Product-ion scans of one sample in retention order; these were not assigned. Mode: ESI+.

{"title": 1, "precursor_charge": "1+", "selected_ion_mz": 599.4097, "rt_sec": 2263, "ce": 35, "mz_values": [209.175, 281.194, 441.201, 442.315, 507.362, 508.313, 563.353, 564.368, 581.333, 582.412], "intensity_values": [7.7, 7.1, 9.4, 7.8, 78.5, 100.0, 9.6, 15.0, 60.6, 57.9]}

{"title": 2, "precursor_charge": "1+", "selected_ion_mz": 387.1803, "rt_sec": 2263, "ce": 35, "mz_values": [119.159, 127.097, 135.141, 145.165, 233.040, 263.111, 265.091, 281.085, 337.262, 369.339], "intensity_values": [31.8, 24.7, 25.0, 18.0, 15.2, 53.2, 36.1, 100.0, 14.8, 27.1]}

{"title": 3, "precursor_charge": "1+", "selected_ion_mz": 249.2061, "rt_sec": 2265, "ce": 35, "mz_values": [101.039, 115.090, 117.077, 173.095, 175.070, 190.969, 207.061, 231.065], "intensity_values": [5.3, 29.0, 13.6, 100.0, 7.1, 2.3, 3.6, 7.7]}

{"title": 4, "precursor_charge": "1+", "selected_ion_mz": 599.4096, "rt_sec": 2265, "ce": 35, "mz_values": [209.261, 221.203, 281.158, 377.307, 391.375, 441.315, 493.346, 507.307, 563.457, 581.490], "intensity_values": [6.1, 14.6, 6.6, 7.2, 7.2, 6.3, 5.0, 100.0, 8.8, 51.6]}

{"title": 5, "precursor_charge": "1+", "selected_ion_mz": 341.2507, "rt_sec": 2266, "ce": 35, "mz_values": [121.077, 135.126, 247.278, 305.375, 323.238], "intensity_values": [2.0, 3.1, 4.5, 2.3, 100.0]}

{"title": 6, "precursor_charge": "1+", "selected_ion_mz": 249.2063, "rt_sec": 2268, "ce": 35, "mz_values": [95.109, 101.059, 114.957, 173.148, 175.095, 207.205, 231.023], "intensity_values": [2.2, 5.5, 33.4, 100.0, 7.7, 2.3, 9.8]}

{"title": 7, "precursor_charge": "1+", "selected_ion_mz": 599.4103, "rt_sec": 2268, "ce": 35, "mz_values": [221.233, 299.338, 377.132, 391.325, 401.251, 441.335, 493.413, 507.261, 563.354, 581.377], "intensity_values": [19.5, 5.0, 5.3, 6.2, 5.4, 8.3, 7.1, 100.0, 11.0, 57.8]}

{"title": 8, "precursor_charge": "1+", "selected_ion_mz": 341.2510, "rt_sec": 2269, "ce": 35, "mz_values": [135.122, 149.135, 217.107, 247.266, 305.197, 323.207], "intensity_values": [3.9, 2.1, 2.1, 4.3, 2.8, 100.0]}

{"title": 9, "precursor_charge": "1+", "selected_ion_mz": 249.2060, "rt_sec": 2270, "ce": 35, "mz_values": [114.937, 117.069, 173.069, 175.077, 190.974, 207.014, 229.985, 231.113], "intensity_values": [28.6, 12.0, 100.0, 6.6, 2.8, 3.8, 2.2, 5.4]}

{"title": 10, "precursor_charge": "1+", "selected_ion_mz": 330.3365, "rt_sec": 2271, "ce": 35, "mz_values": [106.117, 312.334], "intensity_values": [5.9, 100.0]}

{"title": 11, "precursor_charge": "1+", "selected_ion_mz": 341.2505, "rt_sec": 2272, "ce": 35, "mz_values": [149.148, 247.276, 305.286, 323.260], "intensity_values": [3.1, 5.4, 4.0, 100.0]}

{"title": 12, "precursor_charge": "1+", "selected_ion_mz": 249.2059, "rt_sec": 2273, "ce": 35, "mz_values": [101.014, 115.089, 173.019, 174.923, 191.180, 207.173, 231.015], "intensity_values": [4.5, 22.0, 100.0, 6.0, 2.8, 3.2, 6.9]}

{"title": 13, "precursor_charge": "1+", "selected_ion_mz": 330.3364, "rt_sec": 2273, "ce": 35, "mz_values": [106.135, 286.293, 312.373], "intensity_values": [6.5, 4.7, 100.0]}

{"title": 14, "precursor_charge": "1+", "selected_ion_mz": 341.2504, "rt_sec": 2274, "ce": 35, "mz_values": [149.186, 247.281, 305.261, 323.208], "intensity_values": [2.0, 5.1, 2.4, 100.0]}

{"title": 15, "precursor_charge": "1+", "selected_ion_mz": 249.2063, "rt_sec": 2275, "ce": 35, "mz_values": [101.079, 115.071, 173.108, 175.035, 191.171, 207.157, 230.998], "intensity_values": [6.8, 32.4, 100.0, 5.9, 4.6, 3.1, 8.9]}

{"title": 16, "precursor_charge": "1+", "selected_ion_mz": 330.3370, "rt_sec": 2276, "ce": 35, "mz_values": [286.323, 312.365], "intensity_values": [4.9, 100.0]}

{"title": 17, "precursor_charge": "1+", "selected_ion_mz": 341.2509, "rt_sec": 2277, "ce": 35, "mz_values": [135.114, 147.115, 305.268, 323.229], "intensity_values": [4.3, 2.3, 2.2, 100.0]}

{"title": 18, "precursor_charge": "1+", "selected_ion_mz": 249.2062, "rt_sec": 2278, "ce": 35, "mz_values": [114.950, 117.003, 133.037, 173.049, 174.958, 191.204, 207.148, 231.053], "intensity_values": [39.1, 10.7, 2.0, 100.0, 6.3, 4.6, 3.7, 8.3]}

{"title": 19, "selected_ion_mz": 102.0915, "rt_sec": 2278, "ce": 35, "mz_values": [78.941, 83.981, 90.924, 96.107, 98.949], "intensity_values": [36.0, 57.5, 33.9, 17.6, 100.0]}

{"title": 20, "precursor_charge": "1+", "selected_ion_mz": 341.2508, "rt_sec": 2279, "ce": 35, "mz_values": [109.094, 121.165, 135.157, 161.053, 247.208, 296.359, 323.250], "intensity_values": [2.2, 3.3, 4.4, 2.3, 5.8, 4.1, 100.0]}

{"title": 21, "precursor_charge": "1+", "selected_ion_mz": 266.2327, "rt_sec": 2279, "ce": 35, "mz_values": [97.013, 204.145, 209.908, 220.070, 222.284, 224.182, 248.246, 249.109, 251.230, 257.290], "intensity_values": [3.9, 5.3, 3.2, 6.7, 3.5, 4.8, 58.6, 100.0, 6.5, 8.2]}

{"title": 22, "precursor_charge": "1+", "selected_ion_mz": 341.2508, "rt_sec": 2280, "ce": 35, "mz_values": [307.190, 324.279, 325.237], "intensity_values": [4.3, 10.1, 100.0]}

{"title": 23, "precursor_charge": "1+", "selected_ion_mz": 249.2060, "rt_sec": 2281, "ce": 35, "mz_values": [101.030, 114.944, 117.108, 172.988, 175.054, 191.091, 207.042, 231.061], "intensity_values": [6.1, 31.1, 8.2, 100.0, 5.7, 4.2, 2.6, 6.0]}

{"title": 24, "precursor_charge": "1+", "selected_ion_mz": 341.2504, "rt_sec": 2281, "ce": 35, "mz_values": [121.159, 135.143, 247.204, 305.321, 323.236], "intensity_values": [3.0, 4.3, 5.6, 3.5, 100.0]}

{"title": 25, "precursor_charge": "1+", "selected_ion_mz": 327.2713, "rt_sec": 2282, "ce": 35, "mz_values": [129.055, 155.190, 157.170, 199.126, 213.056, 227.075, 249.259, 281.100, 291.345, 309.142], "intensity_values": [3.4, 2.4, 2.5, 3.4, 7.4, 5.0, 9.5, 3.5, 2.9, 100.0]}

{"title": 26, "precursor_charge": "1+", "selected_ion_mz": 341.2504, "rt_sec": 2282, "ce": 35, "mz_values": [307.187, 325.221], "intensity_values": [4.2, 100.0]}

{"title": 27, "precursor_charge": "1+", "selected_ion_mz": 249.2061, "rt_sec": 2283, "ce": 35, "mz_values": [101.025, 114.953, 116.951, 173.119, 174.821, 190.990, 207.120, 231.104], "intensity_values": [6.9, 40.9, 11.6, 100.0, 6.5, 5.8, 4.6, 8.3]}

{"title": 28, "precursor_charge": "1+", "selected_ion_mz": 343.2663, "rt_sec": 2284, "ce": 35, "mz_values": [307.214, 325.170], "intensity_values": [3.7, 100.0]}

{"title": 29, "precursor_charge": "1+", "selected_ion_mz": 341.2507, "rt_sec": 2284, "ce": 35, "mz_values": [135.093, 175.226, 247.301, 296.319, 305.228, 323.203], "intensity_values": [3.0, 2.1, 4.6, 4.7, 2.9, 100.0]}

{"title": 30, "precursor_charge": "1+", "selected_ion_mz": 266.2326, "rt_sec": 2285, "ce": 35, "mz_values": [220.098, 224.120, 224.925, 226.034, 235.235, 245.139, 248.187, 249.176, 250.951, 256.936], "intensity_values": [5.2, 4.9, 5.6, 3.9, 3.6, 5.7, 22.1, 100.0, 11.3, 3.2]}

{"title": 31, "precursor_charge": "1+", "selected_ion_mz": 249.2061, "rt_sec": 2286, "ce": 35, "mz_values": [114.949, 173.051, 175.146, 191.125, 207.188, 231.147], "intensity_values": [36.5, 100.0, 5.9, 4.2, 2.8, 7.0]}

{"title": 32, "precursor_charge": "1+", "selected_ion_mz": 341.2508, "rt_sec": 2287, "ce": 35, "mz_values": [121.088, 135.117, 149.176, 247.281, 305.323, 323.230], "intensity_values": [4.0, 3.6, 2.7, 4.1, 2.3, 100.0]}

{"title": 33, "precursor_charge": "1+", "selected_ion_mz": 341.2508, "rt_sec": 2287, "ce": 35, "mz_values": [307.288, 325.196], "intensity_values": [4.1, 100.0]}

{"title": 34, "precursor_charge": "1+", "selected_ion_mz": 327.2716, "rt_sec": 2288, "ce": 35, "mz_values": [129.118, 213.021, 227.270, 239.191, 249.196, 267.253, 281.122, 309.176], "intensity_values": [2.9, 4.4, 3.6, 2.2, 5.8, 3.1, 4.6, 100.0]}

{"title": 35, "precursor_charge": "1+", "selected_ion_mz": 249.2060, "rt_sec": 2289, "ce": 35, "mz_values": [101.093, 115.063, 117.149, 133.139, 173.148, 174.996, 191.112, 207.013, 227.212, 231.096], "intensity_values": [9.4, 34.8, 10.5, 2.3, 100.0, 6.6, 3.9, 5.9, 2.0, 7.8]}

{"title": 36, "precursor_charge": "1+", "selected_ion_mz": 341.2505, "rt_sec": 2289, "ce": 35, "mz_values": [121.156, 305.222, 323.255], "intensity_values": [2.7, 2.6, 100.0]}

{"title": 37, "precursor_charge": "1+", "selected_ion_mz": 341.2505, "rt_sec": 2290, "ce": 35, "mz_values": [307.091, 325.235], "intensity_values": [5.0, 100.0]}

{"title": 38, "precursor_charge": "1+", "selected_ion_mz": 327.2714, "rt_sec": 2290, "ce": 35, "mz_values": [123.116, 143.092, 157.034, 227.158, 281.150, 291.227, 309.258], "intensity_values": [2.3, 2.8, 2.1, 4.3, 2.9, 4.5, 100.0]}

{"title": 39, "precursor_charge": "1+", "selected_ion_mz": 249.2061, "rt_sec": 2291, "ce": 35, "mz_values": [115.045, 173.018, 174.113, 175.065, 191.060, 207.100, 231.099], "intensity_values": [22.6, 100.0, 2.9, 5.3, 2.6, 3.1, 6.3]}

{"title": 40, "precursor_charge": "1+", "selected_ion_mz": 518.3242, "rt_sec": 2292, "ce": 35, "mz_values": [184.161, 500.315], "intensity_values": [100.0, 70.2]}

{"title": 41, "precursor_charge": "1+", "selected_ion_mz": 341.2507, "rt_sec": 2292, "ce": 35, "mz_values": [121.150, 135.121, 147.138, 305.191, 323.233], "intensity_values": [2.9, 3.4, 2.0, 3.2, 100.0]}

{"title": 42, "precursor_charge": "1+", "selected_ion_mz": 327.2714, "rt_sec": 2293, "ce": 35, "mz_values": [129.054, 157.106, 213.078, 227.067, 281.213, 291.198, 309.191], "intensity_values": [2.9, 2.1, 5.1, 4.6, 3.4, 2.9, 100.0]}

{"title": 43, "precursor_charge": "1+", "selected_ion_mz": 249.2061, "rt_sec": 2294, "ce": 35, "mz_values": [101.027, 114.932, 173.175, 175.170, 191.057, 207.094, 227.809, 231.201], "intensity_values": [7.3, 44.8, 100.0, 8.7, 4.1, 7.3, 2.3, 6.6]}

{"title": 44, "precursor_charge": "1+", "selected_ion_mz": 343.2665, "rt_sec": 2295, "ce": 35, "mz_values": [307.101, 325.182], "intensity_values": [4.7, 100.0]}

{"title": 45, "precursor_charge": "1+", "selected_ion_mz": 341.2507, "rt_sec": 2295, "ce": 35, "mz_values": [149.163, 305.281, 323.269], "intensity_values": [3.0, 3.5, 100.0]}

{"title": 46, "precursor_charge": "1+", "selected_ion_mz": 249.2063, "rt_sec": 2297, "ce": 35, "mz_values": [101.012, 114.938, 172.983, 174.116, 175.035, 191.031, 207.078, 231.111], "intensity_values": [6.2, 31.8, 100.0, 2.9, 6.2, 2.7, 4.4, 8.1]}

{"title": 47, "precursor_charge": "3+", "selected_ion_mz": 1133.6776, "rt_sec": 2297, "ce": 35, "mz_values": [753.672, 797.000, 825.608, 931.728, 988.173, 1080.278, 1650.343, 1749.459, 1806.378, 1893.741], "intensity_values": [62.5, 100.0, 62.0, 45.6, 62.2, 80.8, 64.0, 72.4, 72.5, 49.1]}

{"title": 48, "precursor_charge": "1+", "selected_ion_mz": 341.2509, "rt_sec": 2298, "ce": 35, "mz_values": [121.164, 135.124, 149.118, 305.241, 323.234], "intensity_values": [3.3, 2.5, 2.7, 3.4, 100.0]}

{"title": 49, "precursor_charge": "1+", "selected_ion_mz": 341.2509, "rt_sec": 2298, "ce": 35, "mz_values": [307.250, 325.221], "intensity_values": [3.5, 100.0]}

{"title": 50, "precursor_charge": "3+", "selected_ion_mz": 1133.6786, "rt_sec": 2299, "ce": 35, "mz_values": [754.167, 797.252, 825.497, 826.225, 875.452, 931.832, 988.207, 988.876, 1024.345, 1080.653], "intensity_values": [26.9, 100.0, 23.5, 35.1, 23.7, 31.6, 23.1, 24.6, 23.9, 33.3]}

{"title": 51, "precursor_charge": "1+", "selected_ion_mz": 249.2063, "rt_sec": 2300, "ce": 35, "mz_values": [101.024, 115.039, 117.076, 172.967, 175.053, 208.259, 231.130], "intensity_values": [6.4, 26.3, 11.9, 100.0, 4.9, 2.8, 7.0]}

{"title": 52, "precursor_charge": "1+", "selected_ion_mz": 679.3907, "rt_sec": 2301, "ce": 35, "mz_values": [229.060, 277.333, 407.284, 537.275, 615.471, 619.639, 630.041, 633.320, 635.966, 661.342], "intensity_values": [20.7, 27.9, 14.8, 13.8, 28.2, 16.1, 26.7, 13.1, 12.2, 100.0]}

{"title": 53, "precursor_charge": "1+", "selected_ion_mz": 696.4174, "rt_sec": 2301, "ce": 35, "mz_values": [355.183, 384.189, 454.395, 499.358, 516.691, 597.804, 598.489, 661.341, 677.825, 678.627], "intensity_values": [52.4, 22.5, 21.3, 60.2, 27.1, 66.3, 63.8, 43.9, 60.0, 100.0]}

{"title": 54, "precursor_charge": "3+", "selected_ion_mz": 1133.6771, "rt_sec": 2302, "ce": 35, "mz_values": [753.891, 797.011, 797.782, 825.760, 875.336, 931.859, 988.517, 1024.361, 1080.680, 1749.589], "intensity_values": [62.7, 100.0, 84.0, 76.5, 39.7, 52.8, 69.8, 45.0, 72.6, 37.5]}

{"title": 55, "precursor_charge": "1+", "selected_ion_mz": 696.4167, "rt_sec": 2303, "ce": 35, "mz_values": [245.304, 355.175, 435.295, 499.214, 597.459, 598.599, 664.522, 677.213, 678.062, 679.038], "intensity_values": [21.7, 30.1, 24.8, 38.7, 100.0, 35.9, 34.5, 35.4, 15.7, 46.9]}

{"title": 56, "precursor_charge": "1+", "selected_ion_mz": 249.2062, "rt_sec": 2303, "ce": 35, "mz_values": [101.074, 115.034, 117.000, 173.039, 207.062, 221.070, 231.152, 234.221], "intensity_values": [4.2, 23.4, 9.3, 100.0, 3.5, 2.1, 11.1, 5.5]}

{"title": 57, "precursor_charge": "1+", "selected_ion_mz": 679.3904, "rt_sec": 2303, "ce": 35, "mz_values": [449.494, 567.330, 608.650, 623.545, 629.234, 633.297, 647.468, 660.610, 661.407, 670.498], "intensity_values": [26.5, 58.4, 34.9, 53.5, 43.5, 43.1, 85.7, 100.0, 89.2, 27.6]}

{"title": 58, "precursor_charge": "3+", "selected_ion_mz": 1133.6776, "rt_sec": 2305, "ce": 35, "mz_values": [753.730, 797.128, 797.840, 825.789, 932.234, 988.829, 1024.385, 1080.724, 1172.926, 1806.562], "intensity_values": [61.6, 100.0, 84.4, 74.1, 35.1, 56.4, 58.0, 71.0, 43.6, 50.7]}

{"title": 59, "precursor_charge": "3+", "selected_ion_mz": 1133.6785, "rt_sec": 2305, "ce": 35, "mz_values": [753.763, 797.222, 825.821, 931.836, 988.385, 1023.869, 1080.482, 1749.707, 1806.509, 1807.679], "intensity_values": [46.5, 100.0, 60.3, 47.1, 49.2, 48.4, 33.0, 27.8, 25.9, 27.5]}

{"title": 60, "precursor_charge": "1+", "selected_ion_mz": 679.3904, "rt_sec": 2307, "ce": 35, "mz_values": [277.052, 399.244, 511.316, 525.657, 591.143, 608.458, 634.460, 647.258, 660.681, 661.400], "intensity_values": [29.2, 21.9, 35.3, 33.2, 22.9, 17.1, 45.4, 26.0, 44.1, 100.0]}

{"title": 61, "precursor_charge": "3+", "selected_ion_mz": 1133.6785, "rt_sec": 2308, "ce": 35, "mz_values": [753.520, 797.222, 825.560, 826.224, 875.360, 931.815, 988.736, 1023.882, 1080.398, 1172.477], "intensity_values": [30.6, 100.0, 35.3, 40.4, 27.0, 37.6, 40.5, 43.4, 44.1, 23.7]}

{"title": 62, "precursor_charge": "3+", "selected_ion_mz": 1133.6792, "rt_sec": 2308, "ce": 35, "mz_values": [753.751, 797.009, 797.717, 825.698, 931.517, 988.396, 1023.966, 1080.684, 1353.419, 1424.348], "intensity_values": [61.6, 100.0, 69.8, 72.9, 39.0, 82.6, 70.6, 38.0, 40.5, 39.1]}

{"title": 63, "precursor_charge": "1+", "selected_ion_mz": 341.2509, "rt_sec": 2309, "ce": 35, "mz_values": [109.137, 135.115, 149.145, 247.212, 305.254, 323.260], "intensity_values": [2.5, 3.5, 2.2, 5.6, 3.5, 100.0]}

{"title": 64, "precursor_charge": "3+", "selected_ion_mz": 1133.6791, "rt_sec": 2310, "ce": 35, "mz_values": [753.933, 797.224, 825.462, 826.218, 932.243, 988.355, 1024.273, 1080.236, 1080.974, 1424.503], "intensity_values": [43.7, 100.0, 25.0, 33.5, 20.1, 48.1, 30.5, 20.8, 29.1, 23.1]}

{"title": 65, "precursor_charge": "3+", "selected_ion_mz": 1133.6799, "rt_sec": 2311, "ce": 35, "mz_values": [753.702, 797.026, 797.685, 825.884, 875.239, 931.816, 988.303, 1080.511, 1749.676, 1806.650], "intensity_values": [65.9, 79.2, 77.8, 100.0, 43.6, 50.9, 62.2, 47.8, 44.2, 42.6]}

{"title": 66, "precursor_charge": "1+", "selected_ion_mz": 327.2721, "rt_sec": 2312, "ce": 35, "mz_values": [129.090, 143.002, 155.130, 169.188, 213.067, 227.215, 249.232, 281.113, 291.244, 309.240], "intensity_values": [3.9, 2.9, 2.9, 2.2, 4.2, 6.4, 6.9, 2.6, 3.8, 100.0]}

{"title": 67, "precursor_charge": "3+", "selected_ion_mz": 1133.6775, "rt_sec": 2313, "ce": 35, "mz_values": [753.849, 796.974, 797.735, 825.531, 826.301, 875.292, 988.304, 1024.398, 1080.693, 1424.447], "intensity_values": [82.7, 95.5, 100.0, 52.3, 68.7, 44.1, 72.1, 69.0, 80.0, 44.1]}

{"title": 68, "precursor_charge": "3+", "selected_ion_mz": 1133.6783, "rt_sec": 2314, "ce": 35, "mz_values": [753.751, 797.061, 797.678, 825.500, 826.244, 988.419, 1023.917, 1080.482, 1806.667, 1807.655], "intensity_values": [100.0, 97.5, 81.2, 48.1, 51.3, 91.0, 74.0, 66.7, 57.9, 53.4]}

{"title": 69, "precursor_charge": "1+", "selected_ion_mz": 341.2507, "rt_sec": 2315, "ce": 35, "mz_values": [135.093, 149.132, 305.261, 323.248], "intensity_values": [2.5, 2.2, 3.3, 100.0]}

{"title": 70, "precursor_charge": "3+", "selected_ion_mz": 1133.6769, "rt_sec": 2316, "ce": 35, "mz_values": [753.517, 754.220, 797.436, 825.568, 826.290, 875.340, 988.332, 1023.850, 1080.625, 1806.524], "intensity_values": [26.9, 23.7, 100.0, 28.3, 31.9, 24.8, 47.3, 43.1, 56.1, 24.1]}

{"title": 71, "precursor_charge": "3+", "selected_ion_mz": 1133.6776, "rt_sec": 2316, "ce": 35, "mz_values": [753.677, 797.291, 825.811, 931.928, 988.649, 1024.060, 1080.519, 1116.178, 1806.412, 1807.568], "intensity_values": [36.0, 100.0, 47.5, 23.3, 28.0, 39.4, 30.2, 23.4, 24.7, 27.0]}

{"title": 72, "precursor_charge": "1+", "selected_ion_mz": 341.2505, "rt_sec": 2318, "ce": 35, "mz_values": [135.144, 305.220, 323.251], "intensity_values": [3.4, 3.2, 100.0]}

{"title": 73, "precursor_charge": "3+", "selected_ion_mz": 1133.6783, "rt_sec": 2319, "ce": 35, "mz_values": [753.726, 797.276, 825.563, 826.257, 931.822, 988.327, 1023.911, 1080.403, 1424.383, 1807.615], "intensity_values": [43.1, 100.0, 34.7, 33.3, 36.1, 55.0, 46.7, 39.8, 23.8, 25.7]}

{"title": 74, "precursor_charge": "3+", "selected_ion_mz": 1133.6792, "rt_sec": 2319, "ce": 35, "mz_values": [753.524, 797.041, 797.656, 825.737, 931.869, 988.489, 1080.898, 1424.407, 1537.502, 1807.630], "intensity_values": [42.8, 100.0, 76.2, 99.7, 74.6, 73.8, 45.0, 45.1, 41.9, 45.8]}

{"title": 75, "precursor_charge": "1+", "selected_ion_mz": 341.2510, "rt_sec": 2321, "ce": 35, "mz_values": [149.158, 161.158, 247.190, 305.150, 323.262], "intensity_values": [2.2, 2.1, 5.2, 2.8, 100.0]}

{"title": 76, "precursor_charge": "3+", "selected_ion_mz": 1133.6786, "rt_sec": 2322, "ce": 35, "mz_values": [753.562, 797.051, 797.796, 825.805, 931.662, 988.419, 1023.849, 1080.484, 1240.294, 1749.781], "intensity_values": [35.6, 100.0, 81.6, 85.6, 35.8, 74.6, 64.0, 63.8, 35.2, 38.5]}

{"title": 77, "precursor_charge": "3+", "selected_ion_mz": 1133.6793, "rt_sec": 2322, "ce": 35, "mz_values": [753.757, 797.210, 825.753, 931.952, 988.705, 1023.847, 1080.197, 1080.879, 1650.645, 1807.576], "intensity_values": [35.1, 100.0, 54.3, 29.3, 38.5, 43.3, 23.6, 22.9, 23.6, 23.8]}

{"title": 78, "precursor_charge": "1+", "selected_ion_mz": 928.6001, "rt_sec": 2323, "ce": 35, "mz_values": [463.231, 477.504, 569.617, 587.302, 621.028, 623.561, 851.750, 855.899, 895.647, 910.167], "intensity_values": [5.7, 5.2, 22.6, 100.0, 6.1, 17.0, 9.8, 7.3, 9.3, 11.7]}

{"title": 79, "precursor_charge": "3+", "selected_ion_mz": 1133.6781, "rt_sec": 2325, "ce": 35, "mz_values": [753.691, 797.009, 797.748, 825.544, 826.393, 932.328, 988.772, 1024.291, 1080.421, 1806.635], "intensity_values": [76.2, 100.0, 99.5, 64.1, 51.9, 49.9, 79.2, 53.4, 69.8, 52.9]}

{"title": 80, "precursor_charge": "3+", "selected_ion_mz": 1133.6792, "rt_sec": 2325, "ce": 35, "mz_values": [753.693, 797.052, 797.668, 826.250, 931.789, 988.366, 1024.078, 1080.554, 1240.265, 1749.555], "intensity_values": [65.0, 100.0, 73.7, 64.1, 68.8, 69.4, 80.3, 92.4, 46.4, 46.5]}

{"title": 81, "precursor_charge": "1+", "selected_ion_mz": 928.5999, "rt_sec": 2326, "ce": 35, "mz_values": [467.407, 569.546, 574.254, 587.566, 695.466, 764.838, 766.199, 771.295, 794.610, 847.815], "intensity_values": [20.1, 16.8, 7.2, 100.0, 4.8, 20.7, 5.4, 11.2, 13.8, 5.5]}

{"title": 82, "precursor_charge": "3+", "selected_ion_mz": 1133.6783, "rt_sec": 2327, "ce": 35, "mz_values": [753.755, 796.988, 797.738, 825.780, 932.368, 988.135, 988.990, 1024.344, 1080.417, 1807.919], "intensity_values": [66.7, 83.4, 100.0, 72.6, 43.0, 42.0, 56.0, 52.5, 53.3, 50.8]}

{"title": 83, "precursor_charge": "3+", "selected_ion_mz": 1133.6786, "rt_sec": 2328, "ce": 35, "mz_values": [753.535, 816.541, 1056.731, 1101.093, 1168.905, 1172.355, 1229.452, 1537.043, 1749.498, 1893.472], "intensity_values": [50.8, 41.9, 42.1, 46.3, 26.1, 65.1, 43.2, 26.5, 100.0, 29.7]}

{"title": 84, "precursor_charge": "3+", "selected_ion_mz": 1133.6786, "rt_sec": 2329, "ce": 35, "mz_values": [753.863, 797.017, 797.690, 826.195, 931.839, 988.474, 1023.966, 1080.431, 1240.325, 1807.565], "intensity_values": [56.8, 69.5, 100.0, 49.8, 38.6, 69.2, 65.1, 45.7, 36.2, 42.3]}

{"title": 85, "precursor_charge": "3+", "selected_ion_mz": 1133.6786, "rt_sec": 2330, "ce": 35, "mz_values": [753.551, 797.225, 825.722, 931.862, 988.368, 1023.948, 1080.390, 1240.278, 1806.576, 1807.542], "intensity_values": [27.1, 100.0, 57.8, 31.4, 44.4, 41.6, 35.3, 22.2, 23.2, 22.8]}

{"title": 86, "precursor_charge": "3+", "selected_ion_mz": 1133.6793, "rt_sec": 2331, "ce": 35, "mz_values": [753.706, 797.310, 825.698, 932.274, 988.449, 1023.949, 1080.532, 1353.352, 1650.599, 1749.588], "intensity_values": [25.7, 100.0, 41.2, 18.5, 39.2, 44.5, 28.7, 18.5, 23.4, 19.6]}

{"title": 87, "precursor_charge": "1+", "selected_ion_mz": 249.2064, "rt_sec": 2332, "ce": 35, "mz_values": [101.074, 115.009, 132.989, 151.177, 173.067, 174.868, 193.076, 207.112, 208.011, 231.219], "intensity_values": [7.5, 36.9, 3.0, 2.8, 100.0, 6.6, 2.5, 3.5, 4.3, 12.1]}

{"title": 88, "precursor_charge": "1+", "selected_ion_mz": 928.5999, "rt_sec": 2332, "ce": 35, "mz_values": [335.360, 358.974, 503.500, 587.442, 599.495, 638.392, 751.988, 872.548, 909.567, 910.238], "intensity_values": [21.9, 6.8, 7.4, 100.0, 6.7, 10.0, 10.5, 8.0, 14.8, 14.3]}

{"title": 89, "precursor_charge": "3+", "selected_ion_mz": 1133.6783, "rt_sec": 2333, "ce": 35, "mz_values": [753.772, 797.043, 797.832, 825.749, 875.359, 932.309, 988.340, 1023.891, 1080.666, 1807.761], "intensity_values": [55.4, 93.5, 100.0, 77.9, 35.0, 39.1, 64.5, 55.7, 70.6, 32.7]}

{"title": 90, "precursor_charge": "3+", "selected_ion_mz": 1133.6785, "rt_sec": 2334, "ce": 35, "mz_values": [796.956, 799.604, 970.795, 979.216, 987.911, 1077.897, 1080.194, 1169.263, 1650.365, 1805.509], "intensity_values": [30.4, 34.3, 22.7, 23.6, 26.6, 48.8, 49.3, 38.5, 100.0, 32.4]}

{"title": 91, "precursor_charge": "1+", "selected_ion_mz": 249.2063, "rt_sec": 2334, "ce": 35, "mz_values": [100.965, 113.022, 115.095, 116.885, 133.122, 172.951, 174.960, 207.056, 207.984, 231.092], "intensity_values": [4.6, 3.5, 26.7, 11.9, 2.9, 100.0, 4.5, 2.3, 2.3, 13.1]}

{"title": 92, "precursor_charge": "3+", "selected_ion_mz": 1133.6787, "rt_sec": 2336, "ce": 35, "mz_values": [753.721, 797.238, 825.779, 932.272, 988.359, 1023.874, 1080.905, 1240.341, 1650.682, 1806.569], "intensity_values": [39.1, 100.0, 45.5, 25.4, 45.7, 46.0, 31.5, 22.7, 26.2, 23.3]}

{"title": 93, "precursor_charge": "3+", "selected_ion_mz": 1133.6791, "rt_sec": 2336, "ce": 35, "mz_values": [753.738, 797.329, 825.520, 875.312, 932.239, 988.343, 1024.052, 1080.410, 1749.565, 1750.688], "intensity_values": [36.3, 100.0, 26.6, 27.5, 31.2, 55.6, 46.1, 44.4, 27.6, 27.8]}

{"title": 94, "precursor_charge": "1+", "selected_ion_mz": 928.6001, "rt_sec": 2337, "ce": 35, "mz_values": [431.464, 559.659, 569.802, 587.430, 681.439, 748.306, 749.497, 878.596, 884.723, 910.042], "intensity_values": [20.9, 7.2, 27.5, 100.0, 18.9, 32.4, 8.6, 11.2, 9.2, 14.0]}

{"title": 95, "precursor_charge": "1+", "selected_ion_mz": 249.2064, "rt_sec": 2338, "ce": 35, "mz_values": [100.861, 113.137, 115.046, 117.047, 151.178, 173.067, 175.004, 189.201, 208.024, 231.129], "intensity_values": [4.1, 2.3, 23.3, 8.8, 2.7, 100.0, 8.7, 2.4, 2.5, 12.4]}

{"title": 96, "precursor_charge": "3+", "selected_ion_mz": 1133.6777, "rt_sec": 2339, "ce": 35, "mz_values": [753.833, 796.955, 797.733, 825.730, 875.299, 988.609, 1024.360, 1080.894, 1240.391, 1749.688], "intensity_values": [61.8, 65.6, 100.0, 64.7, 33.6, 70.0, 51.8, 32.3, 32.9, 33.2]}

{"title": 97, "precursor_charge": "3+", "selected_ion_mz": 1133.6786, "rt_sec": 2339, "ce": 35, "mz_values": [753.485, 797.255, 825.445, 826.186, 875.511, 988.372, 1023.930, 1080.807, 1172.612, 1749.680], "intensity_values": [22.6, 100.0, 26.9, 31.0, 26.9, 50.0, 40.8, 32.5, 32.7, 28.3]}

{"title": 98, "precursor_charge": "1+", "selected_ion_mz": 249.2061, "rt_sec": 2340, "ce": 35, "mz_values": [101.093, 113.005, 113.872, 115.075, 137.146, 173.068, 175.060, 191.089, 193.031, 231.284], "intensity_values": [5.9, 2.1, 2.8, 31.5, 2.4, 100.0, 10.5, 2.2, 3.1, 12.9]}

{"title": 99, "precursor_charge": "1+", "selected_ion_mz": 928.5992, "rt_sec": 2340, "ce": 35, "mz_values": [361.107, 368.273, 503.374, 569.680, 587.517, 731.530, 814.096, 869.032, 882.859, 910.542], "intensity_values": [8.3, 9.0, 10.3, 33.1, 100.0, 7.9, 15.0, 7.9, 17.5, 24.6]}

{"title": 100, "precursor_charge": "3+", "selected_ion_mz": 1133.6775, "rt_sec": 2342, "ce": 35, "mz_values": [753.851, 797.224, 825.995, 875.342, 931.841, 988.349, 1024.116, 1080.435, 1424.381, 1807.609], "intensity_values": [46.2, 100.0, 52.6, 25.1, 27.5, 44.0, 48.2, 40.0, 23.4, 23.0]}

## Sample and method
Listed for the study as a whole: Physcomitrium patens, blank sample
Instrument: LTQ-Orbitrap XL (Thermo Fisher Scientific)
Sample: strain: Gransden; organism: Physcomitrium patens; tissue: gametophore; treatment: control
Project: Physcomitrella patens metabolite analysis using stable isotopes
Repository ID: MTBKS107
